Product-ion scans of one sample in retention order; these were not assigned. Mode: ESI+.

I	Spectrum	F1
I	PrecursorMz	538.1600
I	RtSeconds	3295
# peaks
521.1877,100.0
505.2050,33.3
283.1207,10.7
281.1074,6.6
520.0453,4.4
282.0889,4.3
END

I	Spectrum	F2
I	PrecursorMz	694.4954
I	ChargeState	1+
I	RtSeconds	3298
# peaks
184.0617,100.0
570.7022,49.0
185.0628,22.5
637.5186,17.7
638.5172,17.0
676.7754,9.1
607.4998,8.1
675.7951,5.9
677.6421,5.0
636.5078,4.8
END

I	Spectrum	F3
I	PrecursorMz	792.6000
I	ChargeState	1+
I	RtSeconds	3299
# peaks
651.6519,100.0
184.0499,35.2
607.6984,15.2
612.7551,6.2
END

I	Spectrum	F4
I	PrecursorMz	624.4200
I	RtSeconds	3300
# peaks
606.6339,100.0
568.5421,40.3
607.6227,30.5
566.8080,17.9
369.2494,12.4
589.7261,11.2
564.6917,10.6
592.7257,8.7
295.3080,8.7
550.6785,8.4
588.7018,8.1
221.1493,6.8
567.6292,6.8
269.7629,6.1
536.6678,5.8
571.6738,5.1
548.5861,4.9
481.5313,4.9
578.4743,4.8
235.2735,4.8
281.1878,4.7
END

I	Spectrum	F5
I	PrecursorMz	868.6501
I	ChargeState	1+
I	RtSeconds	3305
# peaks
307.3033,100.0
683.7136,15.2
613.7471,14.2
850.7598,11.1
627.6926,11.0
727.7562,10.9
851.8173,10.1
810.8304,7.8
809.8193,7.2
808.7303,4.1
END

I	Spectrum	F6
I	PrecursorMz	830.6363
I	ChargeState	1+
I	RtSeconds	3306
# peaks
146.9815,100.0
184.0730,97.9
246.0884,54.9
647.4996,47.8
247.0918,26.5
625.5189,10.0
124.9997,8.7
95.0853,6.7
119.0857,5.6
93.0698,5.0
248.0951,4.7
341.3044,4.6
148.1117,4.2
END

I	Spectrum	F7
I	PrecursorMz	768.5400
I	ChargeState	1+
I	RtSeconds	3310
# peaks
627.6333,100.0
184.0800,17.2
709.5892,12.4
626.7021,8.2
628.3365,5.1
END

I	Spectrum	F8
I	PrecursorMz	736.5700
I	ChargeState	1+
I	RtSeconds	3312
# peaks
184.0732,100.0
185.0767,24.7
186.0774,10.3
END

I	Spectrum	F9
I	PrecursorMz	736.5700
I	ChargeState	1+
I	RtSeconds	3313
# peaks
184.0320,100.0
184.9758,28.7
186.0007,10.2
378.2942,4.7
END

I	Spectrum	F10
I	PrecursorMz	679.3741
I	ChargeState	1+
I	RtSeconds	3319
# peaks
623.4608,100.0
323.3674,62.7
662.4991,46.7
661.8621,31.0
322.0391,27.6
567.4140,25.7
305.3486,12.0
660.9083,5.8
END

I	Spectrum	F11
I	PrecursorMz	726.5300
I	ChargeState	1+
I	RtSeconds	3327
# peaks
365.2982,100.0
364.2909,79.0
708.6489,50.0
366.3030,48.7
362.3103,33.1
707.5825,31.1
363.3042,18.8
361.3044,18.0
667.5518,10.9
END

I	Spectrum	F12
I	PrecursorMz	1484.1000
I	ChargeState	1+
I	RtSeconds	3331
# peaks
760.7433,100.0
747.8331,21.7
736.7605,20.2
735.8140,19.8
748.8103,17.3
734.8280,14.2
749.7975,12.7
768.7721,11.2
761.6732,9.9
737.7787,9.6
718.8069,8.8
746.9150,6.9
750.9818,6.2
757.9315,5.7
762.8021,5.7
768.0544,5.7
758.6591,5.5
759.9075,5.4
765.2766,5.3
766.6504,5.0
723.9373,4.8
1425.4160,4.7
END

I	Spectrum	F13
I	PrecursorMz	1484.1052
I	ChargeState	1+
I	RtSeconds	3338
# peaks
761.8944,100.0
762.7677,68.9
760.7401,67.9
768.7742,24.9
724.6404,22.6
718.5555,20.7
756.8832,16.0
782.8044,10.1
794.8536,9.5
919.7278,9.2
1234.4634,7.8
522.4509,6.9
744.6559,6.9
892.2698,6.8
601.7721,6.7
799.2354,5.6
1111.0861,5.4
736.7371,5.0
950.9033,5.0
734.8685,4.8
767.7274,4.6
1427.3529,4.4
END

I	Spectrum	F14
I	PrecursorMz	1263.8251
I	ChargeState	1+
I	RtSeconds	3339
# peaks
973.0648,100.0
971.1749,24.8
1235.2211,12.9
884.0303,12.3
806.9508,11.1
1058.2629,10.9
1084.9965,10.6
971.9926,10.2
836.7371,10.1
760.7802,9.4
309.7787,9.1
952.0599,9.0
631.8824,8.4
721.1234,8.1
1087.0549,7.6
1233.2346,6.9
494.1667,6.8
868.5179,6.6
246.0630,6.5
794.9482,6.0
768.8445,5.9
457.2465,5.9
END

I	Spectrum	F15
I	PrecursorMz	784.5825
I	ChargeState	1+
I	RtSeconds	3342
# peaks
724.6429,100.0
184.0558,62.6
725.6046,44.2
600.6143,14.7
723.7369,10.6
601.7004,5.7
END

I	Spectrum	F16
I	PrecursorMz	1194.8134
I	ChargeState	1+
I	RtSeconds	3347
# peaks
785.3318,100.0
841.3986,100.0
729.2605,68.4
731.5063,57.8
675.4479,37.1
897.5583,35.0
619.3949,19.0
563.3092,17.0
896.8871,13.9
953.6411,13.0
843.6705,12.1
787.5414,11.0
840.1353,10.2
899.7374,8.5
784.0264,7.3
952.8856,6.4
786.3197,4.2
END

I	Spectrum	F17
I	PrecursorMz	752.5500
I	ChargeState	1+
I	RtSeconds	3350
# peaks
734.6801,100.0
365.3336,86.3
391.3239,77.6
364.3265,73.6
390.3576,55.2
366.3062,50.9
392.3456,46.3
388.3428,36.8
389.3600,30.5
387.3611,18.4
362.3275,17.5
363.3054,13.6
361.4082,11.3
611.6547,9.5
693.5665,8.1
709.7714,6.5
END

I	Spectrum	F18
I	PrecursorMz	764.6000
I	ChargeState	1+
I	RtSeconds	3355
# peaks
184.0731,100.0
186.0773,43.3
185.0767,41.7
187.0808,10.4
END

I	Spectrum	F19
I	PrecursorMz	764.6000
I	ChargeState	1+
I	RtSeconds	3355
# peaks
184.0542,100.0
185.0683,47.0
186.0484,43.9
187.0593,11.1
721.6393,5.5
705.7197,4.1
END

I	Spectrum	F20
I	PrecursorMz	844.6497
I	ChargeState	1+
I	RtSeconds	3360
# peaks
703.7365,100.0
785.6461,43.3
786.8040,35.7
659.7345,35.4
826.8676,22.9
183.9841,10.2
784.7593,9.2
723.6843,7.7
827.8544,6.2
589.6873,6.1
704.6980,5.5
504.5482,4.7
505.5543,4.7
562.2504,4.4
661.6718,4.2
588.7201,4.0
END

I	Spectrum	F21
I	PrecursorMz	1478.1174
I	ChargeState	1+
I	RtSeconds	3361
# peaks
718.7007,100.0
760.7023,88.5
761.6832,12.7
774.7025,12.5
732.7750,11.7
943.7704,8.3
717.6940,7.6
744.7295,7.3
716.7135,5.4
1419.3580,4.2
END

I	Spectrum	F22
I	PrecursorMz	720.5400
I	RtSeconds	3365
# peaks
579.6520,100.0
184.0792,69.3
578.6753,31.3
577.6555,11.8
185.0044,8.0
END

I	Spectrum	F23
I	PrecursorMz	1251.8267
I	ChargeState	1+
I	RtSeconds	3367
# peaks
945.0083,100.0
1234.0114,66.6
942.8695,59.4
786.9270,59.2
1222.4872,48.4
1101.0255,31.0
1148.1379,25.9
1242.0463,23.7
983.7571,23.7
969.4475,22.8
1223.1627,22.3
538.4346,19.9
640.3993,18.9
1208.6357,17.4
893.6450,15.6
507.8843,14.8
283.1000,14.6
515.8035,14.4
353.2281,14.0
1209.6509,13.7
1098.2081,12.9
735.0199,11.9
END

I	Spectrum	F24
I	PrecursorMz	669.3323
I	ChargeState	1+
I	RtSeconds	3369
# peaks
652.2714,100.0
295.2847,82.0
340.0573,26.1
277.2933,8.7
650.7341,7.6
END

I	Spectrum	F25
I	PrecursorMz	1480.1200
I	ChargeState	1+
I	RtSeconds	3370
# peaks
760.7136,100.0
719.6996,78.2
718.7340,77.9
761.6931,76.2
720.7669,43.1
762.6543,35.4
734.6393,22.0
746.8353,17.3
943.6769,10.8
577.6547,10.4
1421.3975,8.4
732.7333,8.2
733.8440,7.9
775.7457,7.1
1420.5568,7.0
944.6671,6.0
945.7719,5.9
745.6062,5.7
774.8246,4.7
717.9604,4.4
END

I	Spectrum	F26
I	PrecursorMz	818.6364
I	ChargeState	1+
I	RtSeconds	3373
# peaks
760.8052,100.0
677.7257,84.8
184.1547,43.1
759.7574,16.3
633.8014,9.1
478.5493,4.6
800.8262,4.6
759.0131,4.3
END

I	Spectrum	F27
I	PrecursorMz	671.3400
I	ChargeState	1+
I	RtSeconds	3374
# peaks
654.4493,100.0
295.2619,49.9
653.8071,38.8
297.3216,27.1
296.3015,22.8
341.9894,15.2
340.0739,11.7
341.0710,9.9
652.5250,9.0
279.3491,4.8
END

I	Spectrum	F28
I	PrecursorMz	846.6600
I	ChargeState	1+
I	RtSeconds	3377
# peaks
184.0730,100.0
591.5336,45.3
282.2512,18.1
310.2815,18.1
281.2473,18.0
309.2785,17.0
246.0881,11.2
158.1172,10.7
95.0855,7.8
311.2839,6.1
146.9810,5.7
196.0738,4.6
283.2522,4.4
END

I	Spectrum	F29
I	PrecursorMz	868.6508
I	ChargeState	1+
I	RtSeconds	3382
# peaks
683.7632,100.0
613.6813,48.5
810.7692,36.5
850.8209,28.2
809.7329,22.2
727.7800,18.8
612.6632,17.2
851.8298,15.2
507.4659,13.9
808.7737,13.4
836.7557,13.4
504.4440,13.3
479.4141,9.7
611.7860,9.5
508.4755,9.4
683.1332,9.3
506.5420,9.0
685.5564,8.8
307.2341,8.7
480.5288,8.3
246.1114,7.9
586.4044,6.8
END

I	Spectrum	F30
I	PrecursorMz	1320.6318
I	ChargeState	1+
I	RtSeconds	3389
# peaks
810.7576,100.0
681.7565,94.0
1000.9558,92.7
612.9208,81.7
630.6989,79.9
781.7906,74.2
815.9277,64.8
1124.8046,61.1
1015.6790,55.8
1123.1100,54.2
1286.4598,53.2
782.8264,51.6
760.7645,50.4
786.7878,49.8
885.0095,46.5
1117.7765,45.9
631.9901,45.1
526.3898,43.4
864.1805,42.0
1171.9819,41.0
792.9653,40.0
1196.5654,39.1
END

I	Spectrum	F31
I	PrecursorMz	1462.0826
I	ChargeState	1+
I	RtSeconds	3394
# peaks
603.5339,100.0
577.5169,71.7
184.0723,22.2
265.2520,11.2
308.0653,7.9
106.8889,6.4
339.2904,6.1
1160.9111,6.0
313.9555,5.1
116.0145,4.7
316.7549,4.7
544.9210,4.5
752.4434,4.4
541.8121,4.3
121.1005,4.3
1238.4701,4.2
513.5068,4.0
END

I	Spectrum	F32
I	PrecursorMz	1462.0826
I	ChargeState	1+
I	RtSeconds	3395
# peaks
603.6364,100.0
744.6318,73.7
577.6274,70.2
718.6693,45.2
END

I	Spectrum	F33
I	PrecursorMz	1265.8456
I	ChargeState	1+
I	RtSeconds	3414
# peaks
958.9658,100.0
1248.5327,57.3
1206.0752,47.1
1247.7070,43.9
391.4404,35.9
1064.1471,30.5
920.1538,27.9
309.3816,27.0
1120.4200,25.6
958.2451,21.9
719.7301,21.2
634.8694,19.8
692.6216,18.3
1178.2820,17.7
655.6454,17.3
1154.0449,17.0
1009.9464,16.8
1078.1530,16.8
497.2337,16.6
843.8987,16.6
580.0618,16.3
974.9115,15.1
END

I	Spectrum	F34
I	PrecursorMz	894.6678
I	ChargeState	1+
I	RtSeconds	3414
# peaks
763.7207,100.0
639.7897,99.7
876.7886,63.3
836.7186,51.1
709.8302,43.0
762.8064,35.7
773.6259,24.1
877.7402,16.0
507.5824,15.7
862.8151,15.4
835.7505,14.2
711.5911,13.3
637.7738,12.5
638.8200,12.0
753.6184,11.2
837.7362,10.6
649.7466,10.3
849.2115,9.2
508.5594,8.8
761.7711,8.5
506.4947,8.5
878.4932,8.4
END

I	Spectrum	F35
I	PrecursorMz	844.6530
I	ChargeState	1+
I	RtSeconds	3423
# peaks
786.8363,100.0
659.7607,85.5
703.6691,33.9
826.9290,29.5
785.7645,21.9
589.6758,14.0
784.7880,11.4
184.1866,10.0
682.8094,7.5
660.4629,6.6
658.9716,6.5
827.9347,6.5
799.0251,6.0
281.2644,5.7
506.4169,5.4
788.7290,4.5
504.5464,4.4
587.4304,4.2
702.2521,4.0
END

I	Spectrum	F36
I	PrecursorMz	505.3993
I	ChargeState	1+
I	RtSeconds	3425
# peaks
267.3372,100.0
449.5434,99.4
393.4026,85.4
469.5576,69.4
235.2069,67.5
447.4192,63.9
488.7991,46.4
446.4161,42.7
193.2317,41.2
445.5268,37.3
165.1658,36.8
123.1096,34.8
309.3650,34.4
151.1727,33.8
277.2021,33.6
283.2020,30.4
421.4910,29.4
221.2109,28.5
225.2633,28.1
486.5107,26.1
169.1761,24.2
239.2773,23.8
END

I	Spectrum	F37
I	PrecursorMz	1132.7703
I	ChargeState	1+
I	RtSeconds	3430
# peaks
1115.1211,100.0
309.3016,42.0
1075.0908,22.3
1038.6237,20.2
522.3017,17.4
741.6628,15.6
1072.9075,15.5
808.4755,13.3
897.0607,13.0
991.2383,12.2
953.4674,12.0
760.7366,11.5
506.2774,10.9
408.3998,10.9
593.7420,10.6
947.9773,10.5
481.3097,10.1
543.4045,10.1
1115.8632,9.9
529.9448,8.9
805.4912,8.1
1034.8387,7.7
END

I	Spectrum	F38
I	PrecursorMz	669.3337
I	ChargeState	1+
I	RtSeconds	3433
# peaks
652.2263,100.0
295.2915,70.3
650.9058,23.1
340.0193,22.4
613.5377,8.1
END

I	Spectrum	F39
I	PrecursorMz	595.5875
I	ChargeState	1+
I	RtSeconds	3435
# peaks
537.5963,100.0
577.6916,19.8
578.6534,7.0
539.4843,4.7
576.7987,4.5
END

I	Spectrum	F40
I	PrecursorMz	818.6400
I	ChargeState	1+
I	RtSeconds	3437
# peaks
633.6998,100.0
677.6007,67.2
184.0295,65.9
775.6079,29.1
759.6500,21.9
800.7128,11.8
550.4637,9.2
801.8336,7.7
563.7124,5.4
633.0787,4.8
760.7343,4.8
759.0148,4.7
END

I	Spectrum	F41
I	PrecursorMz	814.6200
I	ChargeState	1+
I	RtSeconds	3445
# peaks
184.0368,100.0
629.6713,39.9
185.0320,26.2
755.6271,15.7
186.0295,9.2
771.5717,7.4
673.7590,5.7
796.8433,4.3
END

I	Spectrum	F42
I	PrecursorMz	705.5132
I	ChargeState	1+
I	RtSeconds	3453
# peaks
184.0316,100.0
687.7180,54.1
686.7331,34.4
365.2534,32.0
647.5966,26.2
366.2724,22.3
364.2715,21.5
564.6122,21.0
649.5715,16.0
391.3912,15.2
392.3254,14.8
185.0506,10.2
390.3218,10.1
645.6725,8.6
563.5793,8.6
669.8104,8.5
340.3645,7.8
688.6627,7.1
341.3815,6.9
648.6369,6.6
367.3063,6.3
644.7645,6.1
END

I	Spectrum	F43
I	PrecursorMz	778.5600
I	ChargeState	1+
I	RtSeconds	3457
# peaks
184.0731,100.0
185.0766,31.1
283.2632,27.5
386.2773,25.9
186.0776,25.0
389.3052,20.5
387.2798,15.7
385.2737,15.2
393.2950,6.9
295.3187,6.5
93.0696,5.1
END

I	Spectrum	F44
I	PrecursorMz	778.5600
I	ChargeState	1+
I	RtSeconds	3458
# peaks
393.3215,100.0
392.3333,77.3
760.6897,67.9
390.2998,55.0
394.3029,52.5
386.3063,31.6
387.3151,25.6
385.2956,20.4
389.3468,19.1
184.0228,16.1
759.7051,14.2
637.6689,8.9
185.9970,6.7
185.0027,6.7
283.2464,5.9
END

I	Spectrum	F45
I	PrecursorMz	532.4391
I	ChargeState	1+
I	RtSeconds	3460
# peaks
515.5336,100.0
514.6143,73.5
474.5612,12.7
513.5885,9.3
406.4851,9.1
345.3432,5.4
472.4326,5.1
486.6942,4.4
496.5859,4.1
456.5126,4.0
END

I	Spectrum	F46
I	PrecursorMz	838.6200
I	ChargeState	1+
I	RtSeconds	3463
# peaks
184.0137,100.0
653.6628,24.1
184.9862,13.0
779.6235,9.4
END

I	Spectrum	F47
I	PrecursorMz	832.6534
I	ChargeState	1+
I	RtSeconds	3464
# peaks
184.0731,100.0
146.9816,26.6
246.0887,21.5
649.5132,11.0
124.9997,6.9
END

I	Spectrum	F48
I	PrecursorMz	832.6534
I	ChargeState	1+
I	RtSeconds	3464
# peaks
773.6337,100.0
649.6646,16.3
691.6979,10.6
355.1395,9.6
184.0345,7.8
814.8839,6.7
577.5848,6.2
789.6033,5.2
774.6194,4.9
246.1119,4.9
END

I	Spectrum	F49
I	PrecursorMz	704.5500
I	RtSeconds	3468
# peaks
184.0731,100.0
340.2924,88.0
341.2948,57.0
339.2890,49.1
314.2766,17.4
365.2644,13.5
315.2798,8.9
313.2733,8.4
364.2604,7.7
185.0765,6.8
366.2644,5.9
END

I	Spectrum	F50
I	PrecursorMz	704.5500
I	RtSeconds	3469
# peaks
365.3470,100.0
364.3585,69.9
366.3275,59.4
686.7169,39.0
340.3688,23.8
391.3730,19.7
339.3703,16.7
563.5923,16.2
341.3661,14.8
392.4278,13.4
390.3704,10.6
184.1125,6.6
686.0034,6.2
END

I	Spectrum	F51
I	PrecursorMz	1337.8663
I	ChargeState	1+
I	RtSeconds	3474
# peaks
1320.2639,100.0
1135.0530,92.3
770.8097,61.3
786.7069,61.0
771.8743,56.4
971.9974,52.6
1320.9756,50.3
1151.1434,40.0
1132.8503,38.0
1136.0817,36.6
809.0262,31.9
1184.9396,30.4
841.1102,27.0
1302.1254,26.4
1066.2959,25.6
714.6497,24.9
1189.0272,24.7
1292.3137,24.5
813.8186,24.2
1121.9039,23.9
970.9197,23.8
1129.5769,23.6
END

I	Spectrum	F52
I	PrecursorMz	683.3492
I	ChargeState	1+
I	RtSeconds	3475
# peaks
666.2307,100.0
309.3389,82.8
340.0681,25.0
552.8457,24.0
664.8068,18.0
627.6025,14.3
562.6506,9.9
626.5814,9.6
291.2781,8.7
537.6097,8.3
584.6835,6.3
515.4160,5.2
END

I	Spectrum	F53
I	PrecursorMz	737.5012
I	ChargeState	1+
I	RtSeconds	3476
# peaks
368.3517,100.0
184.0730,62.8
185.0769,21.4
123.1167,16.6
186.0773,14.2
146.9815,11.7
311.2939,6.4
394.3695,4.9
591.5319,4.7
613.5126,4.4
END

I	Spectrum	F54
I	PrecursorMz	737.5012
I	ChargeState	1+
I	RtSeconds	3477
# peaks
368.4055,100.0
613.6276,30.3
184.0832,22.0
690.7012,8.3
719.7677,7.8
185.0768,6.2
186.1170,4.7
720.7584,4.2
END

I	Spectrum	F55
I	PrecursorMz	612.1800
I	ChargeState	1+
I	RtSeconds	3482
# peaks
357.0672,100.0
355.0697,70.9
356.0702,42.0
285.0094,33.6
149.0448,33.0
221.0840,31.9
287.0065,25.7
299.0615,24.2
239.0946,23.8
301.0586,17.3
402.9823,16.2
286.0096,14.9
223.0805,14.7
281.0512,13.2
417.0340,12.7
420.9921,11.5
283.0481,9.3
300.0622,9.1
167.0553,9.0
241.0909,8.8
222.0848,8.5
240.0954,6.7
END

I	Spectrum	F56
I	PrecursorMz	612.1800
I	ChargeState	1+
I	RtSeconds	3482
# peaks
357.1313,100.0
355.1660,69.7
356.1493,56.0
579.2106,9.4
373.1796,5.7
283.1169,5.5
595.2662,5.0
221.1396,5.0
357.8076,4.8
281.1100,4.7
371.1283,4.2
END

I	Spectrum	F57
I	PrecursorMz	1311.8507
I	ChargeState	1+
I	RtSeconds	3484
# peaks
744.8490,100.0
746.7560,98.1
745.6631,73.8
1055.9685,61.4
1149.9113,56.1
946.8186,54.7
1294.3467,49.0
1022.0022,45.8
1254.0823,45.7
774.8394,45.1
707.7284,42.9
947.8969,41.0
566.5615,40.5
1014.1536,40.3
604.8123,37.3
1020.8824,35.7
1090.8860,35.1
1280.2502,35.1
343.2140,33.5
1279.4944,31.8
1027.0597,31.2
609.6013,30.9
END

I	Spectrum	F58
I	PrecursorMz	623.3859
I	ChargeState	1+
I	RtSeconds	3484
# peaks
511.2602,100.0
455.1975,38.2
567.3221,16.9
399.1351,6.9
END

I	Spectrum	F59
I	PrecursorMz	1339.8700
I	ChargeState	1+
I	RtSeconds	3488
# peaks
774.7911,100.0
1210.3656,26.3
1284.4139,18.3
838.8867,15.6
980.0410,15.1
1011.0360,11.8
1118.9579,11.7
1097.5447,10.7
770.8217,10.4
1265.0823,10.1
1140.3885,10.0
1064.3853,9.7
1131.5483,9.6
685.4485,9.1
353.3968,9.0
566.7859,8.8
720.6494,8.6
1115.7054,8.2
1282.2443,8.1
809.8790,8.0
693.3448,8.0
1323.2288,7.8
END

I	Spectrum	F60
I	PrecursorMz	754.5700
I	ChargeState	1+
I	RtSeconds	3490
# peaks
393.3621,100.0
392.3769,67.2
394.3443,58.3
736.6997,41.3
613.6569,40.4
362.3492,27.0
363.3467,16.1
361.3456,15.8
735.8236,8.9
695.6521,4.2
END

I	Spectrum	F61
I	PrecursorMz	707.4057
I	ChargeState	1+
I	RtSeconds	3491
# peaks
351.3728,100.0
690.3109,67.6
322.0408,30.7
333.3770,25.9
184.0552,21.9
565.7644,10.8
566.7260,6.1
688.7854,5.8
END

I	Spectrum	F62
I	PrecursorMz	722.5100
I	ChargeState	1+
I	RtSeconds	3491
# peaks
184.0627,100.0
663.5011,24.3
185.0458,17.4
END

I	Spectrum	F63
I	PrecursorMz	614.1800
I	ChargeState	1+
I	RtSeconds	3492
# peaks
357.0675,100.0
287.0066,96.5
149.0448,59.0
359.0654,56.2
301.0589,48.9
285.0092,46.5
358.0675,46.3
223.0804,45.6
221.0840,37.7
286.0096,37.1
288.0068,32.8
241.0916,32.2
151.0416,31.8
356.0700,28.9
289.0036,26.3
239.0948,25.6
404.9802,23.8
222.0846,21.9
167.0555,21.2
402.9820,20.1
283.0482,19.3
300.0623,18.6
END

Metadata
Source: Homo sapiens
MS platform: LTQ Orbitrap Velos
Preparation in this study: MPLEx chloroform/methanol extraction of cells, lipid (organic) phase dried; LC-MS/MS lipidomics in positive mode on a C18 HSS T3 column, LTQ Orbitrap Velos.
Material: primary lung fibroblasts
Method: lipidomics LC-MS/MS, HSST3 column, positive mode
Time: 12 h
Treatment: icMERS-CoV infection
Dataset: Primary human fibroblasts Lipidome response to an icMERS coronavirus (GNPS)
MassIVE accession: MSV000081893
